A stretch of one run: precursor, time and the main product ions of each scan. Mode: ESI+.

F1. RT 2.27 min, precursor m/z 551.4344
531.273 / 100; 119.085 / 15; 263.127 / 14; 548.297 / 13; 397.199 / 10; 133.064 / 5; 411.179 / 5; 534.285 / 5; 551.431 / 3

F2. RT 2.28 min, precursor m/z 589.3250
589.325 / 100; 531.271 / 40; 59.063 / 24; 569.228 / 16; 548.295 / 5; 534.284 / 3; 397.200 / 3; 569.416 / 3; 263.127 / 3; 551.430 / 2; 411.178 / 2; 313.203 / 1; 331.216 / 1

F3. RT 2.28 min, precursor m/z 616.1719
589.324 / 100; 616.172 / 28; 531.271 / 24; 589.428 / 23; 569.229 / 12

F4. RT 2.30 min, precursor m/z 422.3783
149.022 / 100; 195.120 / 95; 422.380 / 67; 339.217 / 54; 57.075 / 14; 377.321 / 12; 71.088 / 9; 405.337 / 7; 88.125 / 3

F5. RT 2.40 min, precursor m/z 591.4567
540.445 / 100; 591.454 / 44; 327.200 / 36; 523.418 / 8; 339.249 / 3; 177.111 / 3

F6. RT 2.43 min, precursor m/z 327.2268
327.228 / 100; 300.289 / 29; 265.222 / 2

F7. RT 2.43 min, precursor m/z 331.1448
327.226 / 100; 300.294 / 20; 235.144 / 14; 300.306 / 9; 187.009 / 6; 220.116 / 6; 220.133 / 5; 331.145 / 5; 327.078 / 5; 327.337 / 4

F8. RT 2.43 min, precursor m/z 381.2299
327.226 / 100; 339.220 / 95; 300.290 / 27; 321.205 / 15; 327.076 / 15; 352.320 / 14; 220.122 / 13; 357.230 / 13; 235.147 / 12; 331.145 / 9; 149.021 / 8; 381.234 / 6; 335.288 / 5; 327.351 / 4

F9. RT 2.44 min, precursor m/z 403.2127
149.023 / 100; 339.219 / 88; 327.225 / 81; 381.265 / 39; 403.210 / 38; 300.289 / 18; 331.142 / 17; 352.322 / 16; 235.149 / 16; 335.294 / 14; 357.245 / 13; 381.299 / 13; 220.127 / 13; 399.270 / 11

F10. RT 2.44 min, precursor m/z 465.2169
327.227 / 100; 339.220 / 98; 381.269 / 76; 149.023 / 71; 235.149 / 41; 391.283 / 35; 331.144 / 28; 463.258 / 27; 421.221 / 24; 352.324 / 22; 220.122 / 22; 403.248 / 20; 441.345 / 19; 167.032 / 19

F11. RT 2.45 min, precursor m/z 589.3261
545.401 / 100; 496.419 / 52; 283.174 / 27; 589.324 / 13; 479.392 / 9; 59.062 / 4; 496.347 / 4

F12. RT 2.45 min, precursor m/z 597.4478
545.401 / 100; 496.418 / 54; 589.428 / 50; 597.445 / 30; 283.175 / 22; 589.327 / 19; 479.392 / 9; 496.340 / 5

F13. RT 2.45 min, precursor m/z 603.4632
545.400 / 100; 496.419 / 53; 589.427 / 48; 597.447 / 46; 339.218 / 42; 603.462 / 39; 589.325 / 20; 283.174 / 17; 321.209 / 9; 479.389 / 9; 597.406 / 6; 357.231 / 5; 496.342 / 5; 381.268 / 3

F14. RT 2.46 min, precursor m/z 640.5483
628.497 / 100; 545.400 / 47; 603.461 / 32; 339.219 / 29; 589.427 / 26; 597.445 / 25; 415.252 / 25; 496.417 / 24; 640.545 / 17; 381.266 / 13; 357.232 / 8; 546.348 / 7; 283.173 / 6; 177.112 / 6

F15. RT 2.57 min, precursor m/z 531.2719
457.348 / 100; 119.086 / 66; 531.272 / 55; 452.392 / 21; 482.323 / 17; 341.305 / 12; 239.148 / 11; 435.366 / 11; 133.065 / 11; 263.126 / 6; 397.202 / 5; 411.178 / 4; 464.310 / 4; 235.147 / 4

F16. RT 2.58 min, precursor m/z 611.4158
540.443 / 100; 457.348 / 87; 531.271 / 79; 327.200 / 47; 611.411 / 23; 452.390 / 19; 482.322 / 15; 523.422 / 15; 435.367 / 11; 133.086 / 10; 341.303 / 9; 177.112 / 8; 411.180 / 7; 239.150 / 7

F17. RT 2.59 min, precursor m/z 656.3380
639.309 / 100; 581.241 / 80; 637.303 / 49; 525.179 / 29; 583.247 / 23; 656.335 / 18; 393.086 / 8; 337.023 / 6; 582.243 / 6; 469.115 / 5; 638.306 / 4; 527.184 / 4

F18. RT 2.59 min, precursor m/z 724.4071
695.355 / 100; 724.408 / 94; 639.309 / 54; 88.114 / 29; 583.244 / 24; 581.242 / 12; 637.305 / 11; 582.244 / 7; 656.338 / 7; 527.181 / 4; 659.285 / 4; 525.176 / 4; 526.177 / 3

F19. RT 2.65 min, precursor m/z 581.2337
581.242 / 100; 413.323 / 92; 436.398 / 19; 525.181 / 18; 337.023 / 11; 393.088 / 7; 195.121 / 5; 469.112 / 3

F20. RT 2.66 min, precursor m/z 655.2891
638.307 / 100; 582.244 / 61; 581.242 / 18; 526.183 / 15; 637.305 / 14; 525.180 / 7; 393.086 / 3; 337.024 / 3

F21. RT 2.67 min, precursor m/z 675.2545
582.245 / 100; 638.307 / 79; 675.260 / 66; 526.182 / 32; 581.241 / 21; 525.178 / 12; 393.085 / 8; 337.024 / 7; 394.090 / 5; 637.303 / 4; 470.120 / 4; 338.026 / 3; 469.118 / 3

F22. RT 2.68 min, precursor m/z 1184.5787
531.273 / 100; 1184.595 / 45; 675.260 / 24; 548.299 / 11; 637.303 / 6; 582.244 / 5; 638.307 / 5; 397.200 / 5

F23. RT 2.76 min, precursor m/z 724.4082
724.408 / 100; 581.242 / 55; 637.304 / 38; 525.180 / 21; 88.113 / 17; 393.086 / 6; 337.024 / 4; 469.116 / 4

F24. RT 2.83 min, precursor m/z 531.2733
531.272 / 100; 119.086 / 84; 133.064 / 15; 397.200 / 10; 263.128 / 9; 353.264 / 7; 411.178 / 6; 151.096 / 4; 195.122 / 4; 307.117 / 4; 391.339 / 4

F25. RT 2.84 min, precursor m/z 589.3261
531.272 / 100; 589.323 / 53; 59.063 / 38; 553.253 / 35; 576.329 / 32; 397.198 / 13; 263.127 / 12; 119.085 / 9; 411.177 / 6; 133.064 / 4; 307.116 / 4

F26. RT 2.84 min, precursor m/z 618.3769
531.270 / 100; 589.324 / 71; 618.376 / 51; 88.113 / 51; 299.257 / 31; 317.267 / 29; 576.328 / 29; 553.253 / 28; 281.247 / 27; 263.236 / 13; 579.495 / 12; 597.506 / 10; 397.198 / 7; 614.528 / 7

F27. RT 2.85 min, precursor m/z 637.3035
619.487 / 100; 637.300 / 45; 581.237 / 22; 531.271 / 18; 339.248 / 14; 589.324 / 13; 618.374 / 11; 619.375 / 9; 553.253 / 7; 525.180 / 6; 576.329 / 5; 618.474 / 3

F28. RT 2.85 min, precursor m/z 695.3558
659.283 / 100; 695.354 / 53; 619.487 / 52; 637.299 / 41; 581.240 / 22; 59.062 / 16; 531.268 / 8; 525.174 / 7; 618.370 / 6; 589.321 / 6; 339.253 / 5; 619.385 / 4; 553.255 / 3

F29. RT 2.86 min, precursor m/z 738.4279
659.280 / 100; 695.355 / 77; 619.488 / 49; 637.303 / 40; 581.236 / 24; 589.322 / 9; 525.177 / 7; 618.375 / 7; 531.267 / 7; 102.129 / 4; 619.373 / 4; 339.252 / 4; 635.445 / 4

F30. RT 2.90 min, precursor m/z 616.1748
616.174 / 100; 508.375 / 52; 557.158 / 13; 369.294 / 13; 313.273 / 12; 391.285 / 10; 149.021 / 9; 436.340 / 5; 191.070 / 5; 300.259 / 4; 184.073 / 4; 282.251 / 4; 397.195 / 4; 436.269 / 3

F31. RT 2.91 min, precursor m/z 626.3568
616.175 / 100; 626.357 / 39; 508.376 / 27; 557.160 / 20; 88.113 / 13; 391.285 / 6; 300.259 / 5; 369.299 / 5; 282.253 / 4; 616.388 / 4; 299.259 / 4; 318.269 / 4; 313.274 / 4; 616.431 / 3

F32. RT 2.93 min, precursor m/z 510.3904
510.385 / 100; 282.284 / 37; 184.073 / 27; 125.006 / 25; 104.103 / 8; 57.071 / 5; 135.119 / 2

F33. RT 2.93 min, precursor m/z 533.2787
510.389 / 100; 119.086 / 97; 120.089 / 59; 533.279 / 41; 282.274 / 35; 510.352 / 34; 184.074 / 22; 125.000 / 13; 121.089 / 10; 115.052 / 7; 133.063 / 7; 117.067 / 5; 183.792 / 4; 134.069 / 4

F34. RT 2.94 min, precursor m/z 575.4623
531.273 / 100; 510.387 / 21; 538.388 / 20; 397.200 / 14; 263.127 / 11; 119.085 / 10; 133.064 / 10; 184.073 / 9; 307.114 / 6; 411.182 / 5; 575.468 / 5; 533.295 / 4; 520.382 / 3

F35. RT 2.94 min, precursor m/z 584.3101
531.269 / 100; 538.387 / 25; 584.310 / 18; 397.197 / 13; 539.250 / 12; 510.389 / 12; 263.129 / 9; 159.079 / 9; 575.460 / 7; 411.179 / 6; 533.274 / 6; 433.154 / 5; 184.074 / 5; 307.115 / 4

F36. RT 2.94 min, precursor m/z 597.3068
531.271 / 100; 539.251 / 33; 538.388 / 32; 584.312 / 28; 597.308 / 23; 510.385 / 19; 397.202 / 16; 59.062 / 10; 159.080 / 10; 263.129 / 9; 483.187 / 8; 575.460 / 7; 433.148 / 6; 411.182 / 5

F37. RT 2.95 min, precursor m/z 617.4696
610.426 / 100; 617.471 / 91; 417.371 / 78; 531.271 / 72; 151.074 / 40; 557.381 / 29; 539.251 / 21; 597.303 / 20; 538.384 / 20; 584.313 / 17; 597.445 / 15; 510.386 / 14; 482.371 / 9; 397.201 / 9

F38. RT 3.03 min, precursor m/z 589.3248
531.273 / 100; 589.324 / 61; 59.063 / 48; 553.255 / 34; 576.330 / 31; 263.127 / 10; 397.200 / 10; 569.228 / 8; 411.180 / 7; 119.086 / 6; 307.117 / 4; 133.064 / 3

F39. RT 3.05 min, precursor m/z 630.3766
618.376 / 100; 589.329 / 64; 531.275 / 59; 618.478 / 32; 630.381 / 23; 299.258 / 21; 579.500 / 17; 317.267 / 16; 618.176 / 15; 576.328 / 14; 281.246 / 14; 561.487 / 11; 553.255 / 11; 614.535 / 11

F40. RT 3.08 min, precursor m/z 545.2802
435.167 / 100; 229.001 / 43; 545.280 / 35; 183.041 / 26; 379.106 / 11; 283.264 / 9; 283.214 / 5; 165.033 / 5; 321.238 / 4; 247.242 / 4; 485.346 / 4; 283.110 / 3; 528.357 / 3

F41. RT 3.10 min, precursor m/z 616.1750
616.172 / 100; 435.166 / 25; 557.158 / 13; 545.276 / 11; 545.411 / 9; 229.001 / 6; 183.040 / 3; 379.106 / 3; 299.255 / 2; 318.271 / 2; 317.268 / 2; 599.523 / 1; 281.245 / 1; 498.147 / 1

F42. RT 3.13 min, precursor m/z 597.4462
219.174 / 100; 531.270 / 74; 597.441 / 42; 367.281 / 18; 562.488 / 7; 397.197 / 7; 263.126 / 6; 413.264 / 6; 411.178 / 4; 580.372 / 3

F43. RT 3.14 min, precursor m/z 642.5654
219.173 / 100; 597.442 / 47; 531.270 / 45; 597.399 / 38; 562.488 / 9; 642.560 / 9; 367.280 / 6; 580.367 / 5; 579.497 / 4; 299.254 / 3; 317.266 / 3; 397.200 / 3

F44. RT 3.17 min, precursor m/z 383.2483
327.288 / 100; 345.299 / 53; 341.235 / 29; 351.307 / 26; 253.251 / 16; 359.246 / 16; 362.324 / 8; 271.263 / 6

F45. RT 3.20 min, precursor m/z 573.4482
573.451 / 100; 471.252 / 65; 451.372 / 61; 471.276 / 23; 451.406 / 22; 471.342 / 20; 341.235 / 17; 359.239 / 13; 341.086 / 9; 161.134 / 3

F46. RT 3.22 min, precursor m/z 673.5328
619.486 / 100; 329.243 / 28; 602.353 / 20; 618.328 / 17; 599.461 / 14; 673.528 / 13; 619.334 / 13; 339.251 / 12; 638.425 / 11; 599.411 / 7; 367.283 / 5; 618.479 / 5; 577.484 / 3; 573.447 / 3

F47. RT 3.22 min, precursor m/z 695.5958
619.489 / 100; 351.307 / 80; 329.241 / 56; 602.357 / 25; 673.533 / 24; 695.601 / 22; 618.330 / 19; 638.419 / 15; 619.333 / 15; 599.464 / 15; 367.281 / 14; 339.250 / 12; 599.406 / 7; 602.484 / 4

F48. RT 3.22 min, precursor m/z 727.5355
667.515 / 100; 351.307 / 90; 619.488 / 69; 329.241 / 26; 607.495 / 22; 443.266 / 20; 695.595 / 19; 618.325 / 16; 602.357 / 15; 599.462 / 13; 673.531 / 12; 619.334 / 9; 327.221 / 8; 341.233 / 8

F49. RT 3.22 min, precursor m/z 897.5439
667.512 / 100; 553.253 / 40; 351.306 / 38; 619.484 / 36; 607.494 / 18; 443.266 / 16; 695.595 / 11; 341.235 / 11; 329.240 / 10; 327.218 / 10; 345.228 / 8; 602.349 / 8; 383.248 / 8; 673.531 / 7

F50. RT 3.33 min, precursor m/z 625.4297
219.173 / 100; 597.398 / 67; 625.429 / 41; 580.374 / 7

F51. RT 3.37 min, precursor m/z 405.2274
334.308 / 100; 317.284 / 65; 405.228 / 41; 299.262 / 12; 363.216 / 7; 135.117 / 7; 334.273 / 7; 345.210 / 6; 334.184 / 6; 334.239 / 6; 359.247 / 6; 341.227 / 5; 289.286 / 5; 401.290 / 5

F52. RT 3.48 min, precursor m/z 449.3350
59.063 / 100; 436.338 / 83; 149.022 / 79; 391.282 / 78; 449.336 / 19; 363.248 / 18; 167.032 / 17; 356.288 / 16; 279.158 / 12; 191.067 / 7; 209.078 / 5; 251.124 / 3

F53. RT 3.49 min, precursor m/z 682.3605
682.362 / 100; 436.338 / 67; 391.283 / 60; 637.337 / 34; 449.336 / 29; 149.023 / 21; 363.249 / 16; 279.158 / 13; 356.290 / 12; 353.185 / 7; 167.032 / 6; 581.277 / 6; 209.080 / 5; 531.271 / 4

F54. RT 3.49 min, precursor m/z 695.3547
682.362 / 100; 695.362 / 65; 637.335 / 39; 436.339 / 30; 391.282 / 25; 59.062 / 11; 449.333 / 11; 363.251 / 7; 353.185 / 6; 581.273 / 6; 356.288 / 5; 149.023 / 4; 279.158 / 3; 693.126 / 3

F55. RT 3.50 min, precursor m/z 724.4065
682.367 / 100; 695.358 / 59; 637.338 / 31; 436.341 / 26; 695.396 / 21; 391.282 / 17; 449.332 / 11; 363.248 / 7; 88.113 / 6; 279.160 / 4; 581.281 / 3; 353.188 / 3; 665.334 / 3; 695.459 / 3

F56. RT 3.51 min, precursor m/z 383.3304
284.295 / 100; 284.239 / 17; 149.025 / 14; 383.334 / 9; 157.084 / 8; 341.269 / 7; 341.109 / 4; 128.060 / 3; 191.067 / 3

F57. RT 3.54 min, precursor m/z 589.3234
413.264 / 100; 425.320 / 24; 589.327 / 16; 59.063 / 14; 492.404 / 7; 391.285 / 6; 301.143 / 5

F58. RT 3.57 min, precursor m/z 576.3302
531.271 / 100; 576.328 / 36; 119.085 / 36; 478.387 / 35; 397.200 / 14; 133.064 / 14; 559.460 / 6; 411.181 / 5; 263.125 / 5; 243.100 / 4; 235.150 / 4

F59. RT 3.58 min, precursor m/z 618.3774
531.271 / 100; 576.328 / 45; 618.375 / 26; 478.387 / 19; 397.197 / 16; 559.466 / 9; 88.113 / 6; 576.469 / 6; 411.178 / 5; 307.121 / 5; 576.497 / 4; 263.125 / 4; 576.404 / 4

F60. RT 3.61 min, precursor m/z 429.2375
429.236 / 100; 359.207 / 34; 341.301 / 30; 342.097 / 28; 345.338 / 9; 267.270 / 9; 359.319 / 8; 384.341 / 7; 153.065 / 7; 359.164 / 6; 359.239 / 6; 359.287 / 6; 198.084 / 6; 59.075 / 5

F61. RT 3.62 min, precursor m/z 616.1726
616.174 / 100; 429.239 / 21; 557.159 / 15; 429.314 / 5; 341.306 / 5; 342.097 / 4; 384.339 / 3; 498.145 / 2; 383.338 / 2; 359.315 / 2; 359.200 / 2; 599.524 / 2; 299.258 / 2; 245.229 / 1

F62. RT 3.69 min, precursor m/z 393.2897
383.321 / 100; 149.022 / 58; 150.026 / 57; 151.027 / 25; 332.292 / 17; 167.033 / 8; 121.032 / 7; 168.036 / 7; 169.039 / 5; 71.087 / 4; 57.073 / 4; 383.225 / 3

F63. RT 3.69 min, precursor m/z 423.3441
423.341 / 100; 383.330 / 64; 150.026 / 48; 149.023 / 40; 383.303 / 28; 393.289 / 28; 151.029 / 21; 332.289 / 14; 167.032 / 9; 365.320 / 7; 168.037 / 6; 210.084 / 5; 169.037 / 5; 348.327 / 4

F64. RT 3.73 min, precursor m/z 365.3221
365.322 / 100; 298.310 / 54; 341.305 / 13

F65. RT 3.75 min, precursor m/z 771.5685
381.295 / 100; 413.263 / 49; 341.304 / 15; 457.283 / 8; 359.314 / 7; 771.560 / 5; 365.321 / 4; 341.233 / 4; 401.221 / 3

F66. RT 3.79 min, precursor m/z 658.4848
658.486 / 100; 559.470 / 65; 177.090 / 58; 576.493 / 50; 312.324 / 34; 279.233 / 25; 531.272 / 16; 576.328 / 15; 541.459 / 13; 312.361 / 9; 576.410 / 8; 459.254 / 5; 133.063 / 5; 559.331 / 4

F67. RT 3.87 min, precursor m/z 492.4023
415.270 / 100; 102.128 / 93; 492.400 / 34; 475.295 / 26; 363.170 / 18; 149.024 / 12; 60.082 / 10; 415.210 / 9; 475.326 / 9; 415.356 / 5; 303.145 / 5; 251.045 / 5; 419.224 / 4; 307.108 / 4

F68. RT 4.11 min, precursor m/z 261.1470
196.060 / 100; 178.049 / 95; 196.019 / 67; 195.054 / 66; 56.969 / 36; 98.976 / 24

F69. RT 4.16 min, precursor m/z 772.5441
772.543 / 100; 754.534 / 87; 184.072 / 46

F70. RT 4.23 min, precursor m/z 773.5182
766.417 / 100; 773.518 / 94; 745.485 / 14; 755.536 / 4; 219.173 / 4

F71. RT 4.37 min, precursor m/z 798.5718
780.549 / 100; 798.560 / 66; 391.282 / 61; 647.508 / 57; 184.073 / 48; 430.388 / 11; 149.023 / 11; 279.158 / 5; 167.033 / 5

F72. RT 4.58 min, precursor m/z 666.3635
666.365 / 100; 621.307 / 64; 361.326 / 33; 360.323 / 25; 509.183 / 7; 565.246 / 5; 411.382 / 2; 338.337 / 2

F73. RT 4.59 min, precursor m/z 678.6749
673.524 / 100; 184.072 / 33; 666.363 / 14; 339.343 / 12; 340.347 / 12; 678.682 / 11; 621.305 / 10; 338.341 / 5; 341.350 / 5

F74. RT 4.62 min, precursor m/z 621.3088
621.308 / 100; 417.158 / 28; 509.183 / 22; 565.245 / 14; 473.219 / 10; 453.121 / 6; 279.113 / 4; 223.051 / 4; 335.175 / 4; 271.205 / 3; 361.095 / 3; 433.153 / 2; 165.030 / 1; 147.020 / 1

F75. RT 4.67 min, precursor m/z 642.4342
383.328 / 100; 625.322 / 84; 383.397 / 71; 625.402 / 65; 642.433 / 36; 119.086 / 33; 338.341 / 16; 569.257 / 15; 513.195 / 13; 385.293 / 12; 512.186 / 10; 505.352 / 9; 487.342 / 6; 309.313 / 5

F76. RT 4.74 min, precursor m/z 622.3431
510.187 / 100; 566.249 / 78; 509.184 / 32; 454.124 / 20; 336.179 / 14; 223.051 / 13; 453.121 / 12; 279.113 / 12; 565.245 / 11; 335.176 / 10; 280.117 / 10; 272.209 / 9; 271.205 / 7; 224.054 / 6

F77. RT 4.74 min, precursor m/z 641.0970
624.317 / 100; 622.310 / 24; 510.186 / 13; 623.312 / 13; 512.191 / 11; 568.254 / 10; 511.188 / 9; 566.247 / 5; 567.251 / 5; 454.123 / 4; 509.182 / 3; 223.051 / 3

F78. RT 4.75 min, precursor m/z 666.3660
666.363 / 100; 621.306 / 84; 624.315 / 11; 509.181 / 7; 565.243 / 5

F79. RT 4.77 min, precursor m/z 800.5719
782.562 / 100; 800.573 / 66; 780.548 / 36; 184.073 / 30; 798.559 / 18

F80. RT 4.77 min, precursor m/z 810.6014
782.562 / 100; 800.570 / 55; 184.072 / 23; 780.549 / 7

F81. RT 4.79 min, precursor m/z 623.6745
621.307 / 100; 509.182 / 81; 511.188 / 75; 567.251 / 61; 453.120 / 44; 510.185 / 36; 223.051 / 36; 279.113 / 25; 565.243 / 21; 455.126 / 17; 271.204 / 14; 566.249 / 14; 454.123 / 12; 433.152 / 12

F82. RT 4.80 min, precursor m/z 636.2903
623.311 / 100; 511.188 / 18; 567.247 / 13; 510.184 / 8; 455.126 / 5; 621.306 / 4; 566.250 / 4; 454.123 / 3

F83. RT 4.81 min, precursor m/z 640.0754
623.312 / 100; 511.188 / 14; 567.251 / 13; 622.310 / 11; 510.185 / 8; 509.181 / 6; 566.247 / 4; 621.306 / 3; 453.120 / 3

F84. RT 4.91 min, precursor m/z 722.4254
722.426 / 100; 621.306 / 21; 102.128 / 11; 509.183 / 1; 565.243 / 1; 720.114 / 1

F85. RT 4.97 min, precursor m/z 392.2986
149.023 / 100; 150.026 / 49; 167.033 / 14; 168.036 / 8; 280.160 / 4; 71.087 / 3

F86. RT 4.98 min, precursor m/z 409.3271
149.023 / 100; 150.026 / 41; 392.285 / 22; 167.032 / 13; 168.037 / 6; 280.163 / 5; 191.070 / 5; 209.079 / 4; 279.158 / 3

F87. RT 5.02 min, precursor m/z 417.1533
413.265 / 100; 149.022 / 88; 391.282 / 30; 354.372 / 26; 167.034 / 13; 279.160 / 9; 209.083 / 8; 301.143 / 8; 191.070 / 7; 284.294 / 4; 189.013 / 3

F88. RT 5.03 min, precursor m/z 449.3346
59.063 / 100; 413.266 / 76; 391.282 / 51; 445.363 / 46; 149.023 / 38; 436.344 / 24; 354.373 / 20; 449.334 / 13; 139.075 / 13; 307.300 / 12; 167.034 / 12; 301.140 / 9; 417.369 / 8; 427.353 / 6

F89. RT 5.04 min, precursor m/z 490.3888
413.265 / 100; 391.289 / 54; 445.370 / 49; 436.336 / 42; 478.377 / 25; 478.413 / 20; 449.333 / 18; 389.311 / 18; 354.365 / 16; 417.401 / 15; 279.160 / 14; 149.024 / 11; 307.299 / 11; 436.355 / 10

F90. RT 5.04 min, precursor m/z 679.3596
679.360 / 100; 59.063 / 47; 413.266 / 15; 391.283 / 12; 445.364 / 11; 478.393 / 6; 436.342 / 6; 354.370 / 3; 307.298 / 3; 449.330 / 2; 307.120 / 2; 475.297 / 2; 449.382 / 2; 363.172 / 2

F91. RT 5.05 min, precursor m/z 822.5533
679.362 / 100; 822.558 / 74; 804.549 / 38; 184.073 / 17; 413.266 / 9; 445.366 / 8; 391.282 / 6; 436.342 / 6; 478.386 / 5; 449.334 / 3

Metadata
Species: Homo sapiens
Material: plasma
Project: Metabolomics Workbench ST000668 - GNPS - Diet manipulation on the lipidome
